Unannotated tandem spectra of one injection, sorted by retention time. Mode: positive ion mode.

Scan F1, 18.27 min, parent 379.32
m/z | RelativeIntensity
95.0850 | 71
109.1008 | 172
123.1165 | 136
149.1320 | 72
151.1477 | 114
233.2258 | 86
257.1531 | 81
343.2985 | 111
361.3091 | 394
379.3172 | 999

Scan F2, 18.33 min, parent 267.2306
m/z | RelativeIntensity
95.0850 | 458
109.1007 | 485
113.0592 | 375
123.1164 | 497
137.1321 | 647
151.1477 | 333
179.1426 | 275
183.1375 | 397
249.2208 | 529
267.2312 | 999

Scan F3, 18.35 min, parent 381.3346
m/z | RelativeIntensity
95.0849 | 166
109.1007 | 482
123.1164 | 297
137.1322 | 172
149.0594 | 130
151.1477 | 304
163.1477 | 147
191.1790 | 185
345.3143 | 238
363.3245 | 999

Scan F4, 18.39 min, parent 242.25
m/z | RelativeIntensity
109.1092 | 50
125.1226 | 54
156.1924 | 54
168.1442 | 72
186.1742 | 134
200.2012 | 88
207.2524 | 393
215.1885 | 51
224.1756 | 999
225.1743 | 473

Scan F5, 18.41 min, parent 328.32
m/z | RelativeIntensity
267.2900 | 175
272.2137 | 45
300.2979 | 60
310.3331 | 999
311.2429 | 220

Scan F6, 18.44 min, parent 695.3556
m/z | RelativeIntensity
227.2341 | 124
309.3845 | 89
608.5740 | 96
619.4404 | 117
637.2839 | 169
639.3506 | 227
677.7760 | 510
678.5369 | 152
686.4392 | 999
687.0566 | 608

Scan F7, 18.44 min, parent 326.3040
m/z | RelativeIntensity
284.2941 | 112
298.3095 | 935
326.3039 | 999

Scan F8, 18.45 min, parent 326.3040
m/z | RelativeIntensity
183.0980 | 136
284.3391 | 93
291.2494 | 59
298.2956 | 999
308.3144 | 208
309.3101 | 223

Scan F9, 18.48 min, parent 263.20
m/z | RelativeIntensity
123.1165 | 100
135.0801 | 195
149.0958 | 103
151.0750 | 170
161.0958 | 103
165.0907 | 128
175.1113 | 213
179.1064 | 95
189.1271 | 65
263.1998 | 999

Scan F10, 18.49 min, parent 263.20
m/z | RelativeIntensity
123.1533 | 176
135.1481 | 195
149.1049 | 219
151.1004 | 160
163.1422 | 149
165.1617 | 135
175.1369 | 350
179.1833 | 155
189.0948 | 102
245.2179 | 999

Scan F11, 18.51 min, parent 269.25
m/z | RelativeIntensity
109.1175 | 112
123.1013 | 150
127.0985 | 62
137.1242 | 92
149.1622 | 126
163.1565 | 61
165.1451 | 62
167.1554 | 60
233.2345 | 764
251.2041 | 999

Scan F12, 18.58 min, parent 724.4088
m/z | RelativeIntensity
255.1791 | 231
364.3315 | 231
637.5139 | 453
638.4108 | 454
661.0825 | 311
689.4515 | 359
705.6212 | 324
706.5752 | 963
707.4796 | 999
715.3442 | 263

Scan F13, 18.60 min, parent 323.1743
m/z | RelativeIntensity
109.1007 | 44
123.1165 | 45
251.0811 | 43
252.0887 | 999
253.0964 | 82
265.0964 | 500
266.0999 | 146
308.1512 | 120
323.1742 | 359

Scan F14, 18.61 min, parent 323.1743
m/z | RelativeIntensity
95.1317 | 47
123.1079 | 150
165.1722 | 87
221.1669 | 48
252.1165 | 63
253.2763 | 69
265.2663 | 151
267.1750 | 97
287.2725 | 244
305.3175 | 999

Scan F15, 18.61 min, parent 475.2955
m/z | RelativeIntensity
251.0460 | 51
289.0616 | 99
307.0722 | 178
307.1086 | 360
345.1241 | 524
363.1642 | 860
401.1864 | 608
419.1971 | 999

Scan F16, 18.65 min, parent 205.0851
m/z | RelativeIntensity
109.1323 | 60
121.1423 | 126
135.1482 | 325
149.0700 | 999
161.1630 | 44
177.2057 | 100
187.1557 | 210

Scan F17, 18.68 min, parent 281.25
m/z | RelativeIntensity
151.1699 | 125
165.1918 | 119
183.1977 | 107
197.1702 | 130
207.1723 | 194
211.2175 | 98
235.2615 | 428
245.2802 | 228
263.2453 | 999
264.2582 | 202

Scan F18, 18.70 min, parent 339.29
m/z | RelativeIntensity
283.1589 | 251
293.2598 | 239
303.3782 | 75
321.2738 | 999
322.3292 | 72

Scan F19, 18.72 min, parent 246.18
m/z | RelativeIntensity
121.8312 | 72
131.0787 | 61
149.1100 | 91
190.2339 | 447
203.0117 | 150
204.1617 | 233
218.2234 | 132
219.2730 | 82
227.9916 | 276
229.2277 | 999

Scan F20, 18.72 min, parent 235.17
m/z | RelativeIntensity
97.1007 | 48
137.0594 | 39
151.0750 | 121
161.0957 | 43
165.0907 | 185
179.1063 | 72
193.1218 | 39
207.1742 | 35
217.1583 | 77
235.1687 | 999

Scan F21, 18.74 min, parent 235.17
m/z | RelativeIntensity
97.1148 | 254
111.1381 | 178
113.1222 | 113
123.0789 | 157
137.1587 | 153
151.0859 | 476
165.1135 | 813
179.1861 | 314
193.1393 | 282
217.1844 | 999

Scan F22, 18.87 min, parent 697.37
m/z | RelativeIntensity
323.3797 | 43
591.2423 | 84
610.4340 | 53
637.3768 | 104
638.4367 | 72
639.4470 | 999
669.3969 | 48
679.3686 | 93
680.4783 | 135

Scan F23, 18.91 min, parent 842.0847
m/z | RelativeIntensity
339.9683 | 482
468.0132 | 999
486.0601 | 118
823.9010 | 52
824.9988 | 594
825.7142 | 42

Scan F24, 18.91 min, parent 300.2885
m/z | RelativeIntensity
95.0851 | 156
109.1008 | 107
123.1166 | 77
140.1429 | 214
239.2365 | 95
263.7328 | 114
282.2786 | 443
282.3148 | 165
283.2626 | 999
300.2910 | 620

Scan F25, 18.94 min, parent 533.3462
m/z | RelativeIntensity
255.1970 | 345
392.4034 | 163
421.3427 | 464
473.3640 | 155
475.4315 | 341
477.2805 | 186
497.4436 | 203
515.3727 | 999
516.3991 | 530
524.7787 | 330

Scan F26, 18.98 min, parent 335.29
m/z | RelativeIntensity
95.1133 | 67
123.1126 | 106
137.1772 | 77
233.2784 | 66
237.2467 | 63
251.1402 | 64
279.1410 | 77
299.2567 | 139
317.3154 | 999
318.3454 | 69

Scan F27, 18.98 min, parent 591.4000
m/z | RelativeIntensity
95.0850 | 432
103.0384 | 468
109.1011 | 437
133.0853 | 915
136.0738 | 380
140.1435 | 999
219.0520 | 415
256.1910 | 388
258.1499 | 382
479.3583 | 998

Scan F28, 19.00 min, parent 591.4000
m/z | RelativeIntensity
479.4698 | 66
532.7771 | 79
533.4207 | 999
573.4871 | 109
574.4530 | 106

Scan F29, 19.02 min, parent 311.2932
m/z | RelativeIntensity
109.1192 | 443
123.1186 | 311
137.1291 | 231
151.1490 | 999
165.2005 | 439
179.1830 | 242
191.2148 | 249
233.2281 | 225
275.2871 | 823
293.2996 | 487

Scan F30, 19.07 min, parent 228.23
m/z | RelativeIntensity
170.1328 | 41
193.1580 | 817
211.1912 | 999

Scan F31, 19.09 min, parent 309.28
m/z | RelativeIntensity
109.1141 | 154
123.0870 | 103
151.1441 | 115
165.1812 | 166
251.2551 | 508
253.1862 | 89
267.2564 | 78
273.2466 | 249
277.2958 | 78
291.2483 | 999

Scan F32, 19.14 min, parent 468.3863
m/z | RelativeIntensity
141.0697 | 151
159.0801 | 104
169.0758 | 63
227.0465 | 145
239.0463 | 402
283.1088 | 49
337.0232 | 50
413.0538 | 999

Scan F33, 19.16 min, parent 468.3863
m/z | RelativeIntensity
413.0657 | 612
450.2494 | 54
451.3595 | 999

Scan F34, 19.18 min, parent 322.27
m/z | RelativeIntensity
151.1891 | 74
183.2174 | 67
220.2384 | 97
238.1994 | 93
264.3242 | 105
265.3105 | 76
287.1952 | 77
303.2653 | 167
304.2804 | 999
305.2256 | 437

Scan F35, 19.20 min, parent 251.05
m/z | RelativeIntensity
137.1503 | 78
149.1212 | 130
153.1366 | 83
163.1385 | 80
165.1652 | 64
167.1676 | 178
177.1917 | 81
191.1834 | 62
195.2396 | 68
233.1671 | 999

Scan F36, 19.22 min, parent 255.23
m/z | RelativeIntensity
143.1150 | 55
157.1312 | 70
171.1118 | 67
181.1718 | 46
185.1154 | 85
195.1328 | 418
199.1201 | 110
209.2416 | 49
219.1962 | 255
237.1978 | 999

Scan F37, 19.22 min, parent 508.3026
m/z | RelativeIntensity
104.1066 | 237
135.0801 | 396
138.0492 | 127
184.0724 | 77
191.1062 | 999
283.1877 | 106
285.1477 | 174
341.2104 | 251
395.3110 | 162
508.3053 | 115

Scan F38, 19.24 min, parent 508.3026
m/z | RelativeIntensity
191.1998 | 168
283.2065 | 125
285.0882 | 528
341.2577 | 476
367.3635 | 141
395.3110 | 196
417.2590 | 298
463.3589 | 144
490.3567 | 699
491.3832 | 999

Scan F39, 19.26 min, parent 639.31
m/z | RelativeIntensity
369.1815 | 169
393.0856 | 44
394.0888 | 84
395.0906 | 67
526.1827 | 140
527.1857 | 313
582.2446 | 211
583.2480 | 999
611.3248 | 134
639.3136 | 202

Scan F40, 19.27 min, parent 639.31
m/z | RelativeIntensity
582.4778 | 249
583.3149 | 999
611.3933 | 235

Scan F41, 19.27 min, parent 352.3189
m/z | RelativeIntensity
95.0851 | 299
109.1009 | 243
123.1166 | 191
137.1323 | 108
142.1588 | 85
239.1976 | 134
307.2987 | 88
317.2836 | 208
335.2939 | 999
352.3242 | 524

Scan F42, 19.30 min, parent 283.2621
m/z | RelativeIntensity
95.1330 | 75
111.1081 | 44
137.1666 | 103
165.2013 | 53
169.1823 | 47
177.2136 | 47
191.2001 | 54
227.0867 | 64
247.2688 | 413
265.2763 | 999

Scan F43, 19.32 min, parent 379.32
m/z | RelativeIntensity
95.0850 | 84
109.1008 | 241
123.1166 | 158
137.1323 | 94
149.1321 | 93
151.1478 | 150
233.2258 | 111
343.2986 | 153
361.3094 | 473
379.3181 | 999

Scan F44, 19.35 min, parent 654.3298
m/z | RelativeIntensity
194.1351 | 50
337.0215 | 70
393.0850 | 66
503.4193 | 52
519.5121 | 56
522.3246 | 49
525.1737 | 285
581.2407 | 999
598.2462 | 76
637.3045 | 342

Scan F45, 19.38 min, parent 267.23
m/z | RelativeIntensity
95.0850 | 125
109.1008 | 160
123.1165 | 165
137.1322 | 251
151.1478 | 143
179.1428 | 103
183.1376 | 295
221.2259 | 110
249.2209 | 405
267.2313 | 999

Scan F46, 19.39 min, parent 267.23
m/z | RelativeIntensity
123.1244 | 104
137.1332 | 105
151.1458 | 111
165.1806 | 110
179.1949 | 67
183.1738 | 210
197.1573 | 70
221.2247 | 177
231.2354 | 128
249.2430 | 999

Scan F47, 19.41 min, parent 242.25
m/z | RelativeIntensity
111.1410 | 113
187.2233 | 108
189.2079 | 211
196.2127 | 155
200.1755 | 182
206.2395 | 352
207.2477 | 334
214.2354 | 81
224.1703 | 999
225.1957 | 872

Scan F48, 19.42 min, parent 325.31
m/z | RelativeIntensity
95.0850 | 573
97.1007 | 386
109.1008 | 858
111.1165 | 293
121.1010 | 291
123.1166 | 999
137.1320 | 362
149.1326 | 202
151.1477 | 297
163.1478 | 258

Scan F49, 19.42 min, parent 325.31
m/z | RelativeIntensity
109.1192 | 125
123.1175 | 203
137.1458 | 93
165.1604 | 156
191.2422 | 60
193.1512 | 98
269.1822 | 89
289.2914 | 314
298.3256 | 681
307.3027 | 999

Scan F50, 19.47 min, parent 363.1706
m/z | RelativeIntensity
251.0462 | 999
307.1086 | 950
363.1714 | 257

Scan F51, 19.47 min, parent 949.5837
m/z | RelativeIntensity
251.0459 | 70
307.1085 | 269
308.1120 | 63
363.1711 | 999
364.1741 | 319
419.2334 | 238
420.2365 | 90

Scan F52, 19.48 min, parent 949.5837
m/z | RelativeIntensity
251.0835 | 85
307.1438 | 135
363.2115 | 574
419.2364 | 538
475.3156 | 999

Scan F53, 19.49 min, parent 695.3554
m/z | RelativeIntensity
227.2852 | 64
228.2030 | 53
283.3427 | 69
567.7699 | 52
635.5179 | 64
637.4733 | 62
639.3895 | 225
677.7178 | 424
678.5778 | 225
686.6068 | 999

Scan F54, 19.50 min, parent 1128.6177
m/z | RelativeIntensity
520.1871 | 604
632.5673 | 472
653.5210 | 767
654.4578 | 798
973.2977 | 430
982.4122 | 532
1010.5167 | 468
1072.6613 | 999
1093.6353 | 669
1111.5840 | 454

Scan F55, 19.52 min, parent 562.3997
m/z | RelativeIntensity
283.2653 | 196
352.4081 | 53
450.3951 | 61
475.3327 | 116
476.3297 | 98
532.2573 | 52
543.4985 | 68
544.4783 | 262
545.4011 | 127
553.9006 | 999

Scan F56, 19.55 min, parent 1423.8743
m/z | RelativeIntensity
790.4221 | 133
841.9631 | 101
949.6857 | 999
1078.5209 | 161
1198.6724 | 109
1221.7107 | 165
1258.6021 | 110
1266.1166 | 198
1348.9459 | 121
1360.4849 | 214

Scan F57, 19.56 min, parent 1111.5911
m/z | RelativeIntensity
251.0463 | 105
307.1086 | 340
363.1711 | 999
393.0853 | 46
419.2336 | 205
525.1799 | 128
581.2411 | 552
637.3042 | 151

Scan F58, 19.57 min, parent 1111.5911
m/z | RelativeIntensity
251.0428 | 99
307.1228 | 89
363.1666 | 262
419.1871 | 236
475.2746 | 430
525.1769 | 40
581.2728 | 255
637.3419 | 999

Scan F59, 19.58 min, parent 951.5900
m/z | RelativeIntensity
251.0462 | 77
307.1087 | 303
308.1122 | 213
309.1145 | 58
363.1713 | 941
364.1744 | 999
365.1771 | 328
419.2335 | 174
420.2369 | 232
421.2400 | 104

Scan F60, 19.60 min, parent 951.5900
m/z | RelativeIntensity
307.0905 | 153
363.1919 | 491
364.1518 | 531
365.1417 | 175
419.2462 | 385
420.2289 | 530
421.2283 | 216
475.2751 | 659
476.3007 | 999
477.2985 | 534

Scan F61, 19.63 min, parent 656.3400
m/z | RelativeIntensity
133.0861 | 100
199.1324 | 999
215.1281 | 176
255.2323 | 284
269.2461 | 228
376.2567 | 147
377.2633 | 144
583.2487 | 125
611.4236 | 150
639.3139 | 96

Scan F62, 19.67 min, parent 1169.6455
m/z | RelativeIntensity
519.2138 | 327
875.7156 | 233
963.7621 | 216
987.6639 | 179
993.9020 | 224
1057.7042 | 226
1111.3047 | 185
1112.7061 | 329
1113.5460 | 999
1152.8191 | 720

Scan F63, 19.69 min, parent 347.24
m/z | RelativeIntensity
123.1492 | 120
165.1406 | 119
189.1472 | 156
193.1916 | 144
195.1917 | 119
207.1680 | 226
225.1699 | 419
235.1335 | 129
291.2463 | 557
329.2673 | 999

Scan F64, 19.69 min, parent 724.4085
m/z | RelativeIntensity
133.0862 | 727
171.1349 | 411
175.1563 | 410
184.0728 | 999
227.2004 | 863
255.2290 | 658
283.2621 | 570
309.2776 | 787
582.2510 | 502
700.3266 | 412

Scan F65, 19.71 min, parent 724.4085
m/z | RelativeIntensity
539.3833 | 175
637.5404 | 135
638.4748 | 172
661.5453 | 213
689.6554 | 212
693.6499 | 135
705.7568 | 137
706.5710 | 511
707.5550 | 999
715.8193 | 336

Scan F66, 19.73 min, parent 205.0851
m/z | RelativeIntensity
135.0710 | 471
147.1772 | 58
149.0604 | 999
163.1859 | 152
177.1499 | 133
187.1109 | 178

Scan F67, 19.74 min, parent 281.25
m/z | RelativeIntensity
137.1175 | 111
151.1302 | 127
183.1522 | 99
197.1254 | 123
207.1636 | 223
225.1169 | 103
235.2071 | 390
245.2968 | 171
263.2109 | 999
264.2002 | 160

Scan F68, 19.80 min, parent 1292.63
m/z | RelativeIntensity
655.6832 | 201
833.8141 | 129
974.7267 | 999
1143.5250 | 143
1154.8379 | 184
1192.9207 | 195
1200.7853 | 207
1229.7023 | 178
1270.7820 | 133
1274.9497 | 372

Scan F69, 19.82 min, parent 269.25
m/z | RelativeIntensity
109.1216 | 108
111.1443 | 97
123.1566 | 134
137.1666 | 102
149.1859 | 136
163.1471 | 67
193.2025 | 66
211.2550 | 71
233.2405 | 730
251.2094 | 999

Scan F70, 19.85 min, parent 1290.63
m/z | RelativeIntensity
527.4401 | 345
637.3415 | 390
659.3938 | 440
1006.9189 | 723
1041.7112 | 372
1132.7469 | 525
1148.8180 | 999
1188.6426 | 539
1196.8671 | 705
1273.7781 | 538

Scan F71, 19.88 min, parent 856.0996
m/z | RelativeIntensity
339.9838 | 355
436.1587 | 77
482.0742 | 999
500.0378 | 219
837.9106 | 51
839.0453 | 400

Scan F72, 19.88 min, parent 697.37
m/z | RelativeIntensity
102.1266 | 61
133.0857 | 61
269.2474 | 67
340.0046 | 71
355.2221 | 104
369.1803 | 80
376.2605 | 69
611.3252 | 293
639.3182 | 999
697.3711 | 887

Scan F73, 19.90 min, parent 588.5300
m/z | RelativeIntensity
140.1430 | 999
337.2703 | 78
364.2809 | 156
449.3947 | 511
475.4107 | 67
476.4057 | 358
588.5305 | 999

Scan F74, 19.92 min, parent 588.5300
m/z | RelativeIntensity
140.1648 | 62
337.3951 | 44
364.3954 | 54
449.4682 | 799
476.4645 | 999
477.4171 | 73
570.5205 | 48
571.5019 | 218
579.6617 | 47

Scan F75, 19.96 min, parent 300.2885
m/z | RelativeIntensity
95.0849 | 105
109.1008 | 81
123.1165 | 49
239.2362 | 80
282.2785 | 307
283.2624 | 862
300.2892 | 999

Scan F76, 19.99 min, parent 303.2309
m/z | RelativeIntensity
149.1431 | 227
163.1666 | 89
177.1234 | 171
191.1215 | 514
201.1247 | 999
219.1424 | 197
233.1600 | 141
247.1377 | 169
285.2263 | 833
294.7981 | 115

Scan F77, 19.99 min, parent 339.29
m/z | RelativeIntensity
95.0851 | 128
109.1008 | 219
111.1164 | 105
123.1166 | 183
137.1322 | 134
165.1634 | 118
283.1820 | 283
293.2834 | 684
321.2781 | 999
339.2879 | 622

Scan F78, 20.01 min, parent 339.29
m/z | RelativeIntensity
109.1061 | 56
123.0916 | 41
137.0872 | 69
151.1554 | 64
195.1374 | 45
283.2147 | 195
293.3172 | 339
303.3185 | 114
321.3149 | 999

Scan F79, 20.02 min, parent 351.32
m/z | RelativeIntensity
109.0880 | 62
123.1654 | 62
127.1367 | 102
191.1979 | 70
239.1998 | 730
293.2581 | 87
295.1282 | 146
315.2984 | 142
333.3400 | 999
334.3726 | 62

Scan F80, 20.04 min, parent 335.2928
m/z | RelativeIntensity
198.1988 | 45
240.2626 | 47
301.2823 | 341
318.3293 | 180
319.3224 | 999

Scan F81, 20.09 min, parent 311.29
m/z | RelativeIntensity
109.1072 | 177
123.1278 | 175
137.1500 | 156
151.1620 | 509
179.2000 | 87
191.1789 | 252
205.2166 | 102
267.2597 | 104
275.2982 | 636
293.2918 | 999

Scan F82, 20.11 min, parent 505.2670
m/z | RelativeIntensity
123.1253 | 51
136.0202 | 999
218.0976 | 225
411.2646 | 142
445.3766 | 112
447.4040 | 57
449.3300 | 69
458.2971 | 180
487.4101 | 321
488.3279 | 61

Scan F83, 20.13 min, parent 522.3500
m/z | RelativeIntensity
104.1065 | 461
184.0729 | 999
504.3430 | 155
522.3539 | 475

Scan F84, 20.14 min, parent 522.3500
m/z | RelativeIntensity
184.0724 | 229
477.4127 | 72
504.3887 | 999
505.3126 | 106

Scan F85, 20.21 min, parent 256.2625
m/z | RelativeIntensity
57.0310 | 92
102.1243 | 128
195.2119 | 64
196.2119 | 288
200.2444 | 283
214.0935 | 80
220.2728 | 244
228.2710 | 63
238.1906 | 999
239.2176 | 486

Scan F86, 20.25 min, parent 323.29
m/z | RelativeIntensity
109.0991 | 85
123.0896 | 170
151.1770 | 71
163.1546 | 58
165.0858 | 99
191.2348 | 62
265.2223 | 203
267.1828 | 76
287.2533 | 199
305.2564 | 999

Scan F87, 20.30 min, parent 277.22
m/z | RelativeIntensity
135.0791 | 209
137.1238 | 162
149.1402 | 257
151.1169 | 310
163.1149 | 156
175.1627 | 458
193.2219 | 217
203.1563 | 470
221.2148 | 238
259.2456 | 999

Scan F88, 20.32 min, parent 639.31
m/z | RelativeIntensity
369.1817 | 152
393.0855 | 41
394.0888 | 82
395.0910 | 72
526.1827 | 137
527.1857 | 306
582.2447 | 200
583.2482 | 999
611.3250 | 129
639.3137 | 219

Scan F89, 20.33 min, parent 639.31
m/z | RelativeIntensity
582.4276 | 243
583.2678 | 999
611.3647 | 205

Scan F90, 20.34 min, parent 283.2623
m/z | RelativeIntensity
95.1017 | 70
109.1149 | 61
123.1514 | 81
137.1370 | 109
155.1592 | 74
163.1994 | 65
199.1276 | 59
227.1172 | 75
247.2708 | 395
265.2492 | 999

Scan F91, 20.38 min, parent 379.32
m/z | RelativeIntensity
95.0850 | 51
109.1008 | 103
123.1165 | 94
137.1324 | 47
149.1322 | 54
151.1478 | 73
257.1531 | 49
343.2984 | 83
361.3094 | 286
379.3183 | 999

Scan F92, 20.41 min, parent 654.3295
m/z | RelativeIntensity
143.0904 | 41
212.9992 | 46
393.0863 | 56
525.1790 | 223
581.2415 | 999
598.2404 | 124
637.3030 | 259

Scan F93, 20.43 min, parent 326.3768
m/z | RelativeIntensity
267.2677 | 27
284.2942 | 15
298.3098 | 213
326.3773 | 999

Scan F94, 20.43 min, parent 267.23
m/z | RelativeIntensity
109.1008 | 153
113.0593 | 232
123.1165 | 259
137.1322 | 451
151.1477 | 189
165.1270 | 173
179.1427 | 204
183.1376 | 905
249.2208 | 723
267.2313 | 999

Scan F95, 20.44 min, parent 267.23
m/z | RelativeIntensity
123.1081 | 109
137.1344 | 96
151.1429 | 70
179.1759 | 43
183.1371 | 295
197.2447 | 53
211.1568 | 42
221.2641 | 158
231.2324 | 106
249.2138 | 999

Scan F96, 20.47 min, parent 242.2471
m/z | RelativeIntensity
156.0266 | 55
165.1948 | 67
184.1606 | 55
185.1935 | 80
196.2263 | 115
207.1981 | 792
214.2299 | 82
223.2616 | 80
224.1371 | 726
225.1885 | 999

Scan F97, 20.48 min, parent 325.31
m/z | RelativeIntensity
109.1420 | 117
123.0795 | 211
137.0833 | 113
151.1332 | 150
165.1975 | 164
191.1639 | 89
269.3009 | 100
289.2924 | 351
298.3704 | 244
307.2654 | 999

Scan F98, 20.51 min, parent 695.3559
m/z | RelativeIntensity
227.2104 | 99
283.2103 | 71
309.2604 | 142
594.5087 | 86
637.3640 | 113
639.3730 | 89
677.6862 | 381
678.5502 | 292
686.4352 | 999
687.0609 | 532

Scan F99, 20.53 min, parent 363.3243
m/z | RelativeIntensity
109.0674 | 74
123.0987 | 85
151.1499 | 77
191.2131 | 70
219.2161 | 64
235.2726 | 60
305.2693 | 91
307.0753 | 362
327.3549 | 69
345.2818 | 999

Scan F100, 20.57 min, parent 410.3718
m/z | RelativeIntensity
336.2220 | 79
350.3564 | 101
352.3135 | 267
354.2014 | 74
364.3459 | 62
369.1201 | 146
374.2617 | 111
375.2170 | 66
392.3918 | 999
393.2684 | 301

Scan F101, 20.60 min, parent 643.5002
m/z | RelativeIntensity
377.2527 | 61
378.2602 | 30
445.3147 | 363
475.3123 | 56
489.3777 | 97
501.3777 | 32
531.3747 | 660
557.4394 | 145
643.5001 | 999

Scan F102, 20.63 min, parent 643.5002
m/z | RelativeIntensity
378.2940 | 41
445.3446 | 114
475.3487 | 41
530.8252 | 40
531.4535 | 999
557.5165 | 116

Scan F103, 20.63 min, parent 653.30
m/z | RelativeIntensity
283.1080 | 26
313.1190 | 78
367.1659 | 68
369.1814 | 377
541.1730 | 56
597.2357 | 618
653.2977 | 999

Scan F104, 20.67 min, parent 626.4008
m/z | RelativeIntensity
341.1917 | 409
553.3028 | 187
609.3218 | 999

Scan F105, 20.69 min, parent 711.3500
m/z | RelativeIntensity
599.7028 | 63
637.5967 | 56
651.4403 | 65
653.3547 | 999
655.4208 | 77
676.6081 | 96
693.0815 | 73
693.7742 | 208
694.6279 | 151
702.7755 | 109

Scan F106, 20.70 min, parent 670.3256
m/z | RelativeIntensity
181.0256 | 409
255.2315 | 999
281.2466 | 97
282.2499 | 140
313.1182 | 114
314.1237 | 110
369.1815 | 348
370.1847 | 394
558.2090 | 189
614.2706 | 164

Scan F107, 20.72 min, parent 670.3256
m/z | RelativeIntensity
255.2717 | 403
558.3867 | 76
597.4692 | 89
612.4986 | 283
613.4161 | 172
614.3705 | 999
625.6320 | 92
640.6197 | 165
652.5108 | 312
653.4695 | 589

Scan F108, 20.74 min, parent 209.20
m/z | RelativeIntensity
123.1253 | 54
139.1743 | 154
148.9977 | 539
151.1912 | 92
153.0545 | 69
163.1411 | 96
167.1101 | 340
173.1381 | 41
181.0979 | 72
191.1075 | 999

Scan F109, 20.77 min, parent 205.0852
m/z | RelativeIntensity
95.0505 | 48
135.0715 | 354
149.0799 | 999
161.1791 | 49
163.1024 | 91
187.1685 | 170

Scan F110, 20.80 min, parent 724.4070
m/z | RelativeIntensity
615.6384 | 486
622.7127 | 341
637.5107 | 646
638.3995 | 601
661.4106 | 908
666.2915 | 439
689.6362 | 464
706.6351 | 962
707.5927 | 999
715.7111 | 582

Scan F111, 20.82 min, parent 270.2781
m/z | RelativeIntensity
158.1523 | 999
200.2037 | 67
228.2003 | 434
234.2837 | 336
238.2590 | 100
252.2537 | 821
253.2023 | 118

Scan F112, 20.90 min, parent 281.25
m/z | RelativeIntensity
151.1355 | 124
165.2117 | 103
179.1726 | 105
183.1392 | 103
197.1236 | 127
207.1667 | 189
235.2590 | 452
245.2096 | 161
263.2318 | 999
264.2358 | 182

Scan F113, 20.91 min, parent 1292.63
m/z | RelativeIntensity
539.8811 | 232
545.2853 | 167
974.7980 | 999
1109.7018 | 230
1174.7867 | 183
1246.7316 | 307
1256.6517 | 305
1272.3071 | 326
1274.0343 | 281
1275.0698 | 197

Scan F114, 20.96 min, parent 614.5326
m/z | RelativeIntensity
460.4317 | 109
475.4290 | 337
501.4924 | 103
502.4546 | 999

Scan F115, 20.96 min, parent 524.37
m/z | RelativeIntensity
239.0467 | 247
337.0231 | 49
413.0544 | 69
469.1171 | 999
470.1202 | 107

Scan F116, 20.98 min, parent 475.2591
m/z | RelativeIntensity
289.0619 | 195
307.0725 | 242
345.1242 | 687
363.1353 | 882
363.2754 | 45
401.1866 | 731
419.1981 | 999

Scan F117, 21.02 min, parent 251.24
m/z | RelativeIntensity
109.0990 | 112
111.1316 | 56
123.1055 | 189
125.0893 | 54
137.1158 | 90
149.1632 | 80
163.1876 | 56
167.1912 | 161
193.2076 | 56
233.2166 | 999

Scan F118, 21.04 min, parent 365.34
m/z | RelativeIntensity
109.0928 | 69
123.1546 | 122
151.1850 | 82
165.1970 | 84
191.1869 | 50
205.1865 | 64
309.2305 | 108
329.3276 | 160
347.3256 | 999
348.2965 | 70

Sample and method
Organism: Homo sapiens
MS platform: LTQ Orbitrap Velos
Treatment: icMERS-CoV infection
Method: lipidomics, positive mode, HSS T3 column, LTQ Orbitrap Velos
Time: 48 h
Material: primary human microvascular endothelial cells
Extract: MPLEx chloroform phase (lipids)
Dataset: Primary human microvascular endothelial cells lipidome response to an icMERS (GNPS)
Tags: omics, lipidomics, MERS-CoV
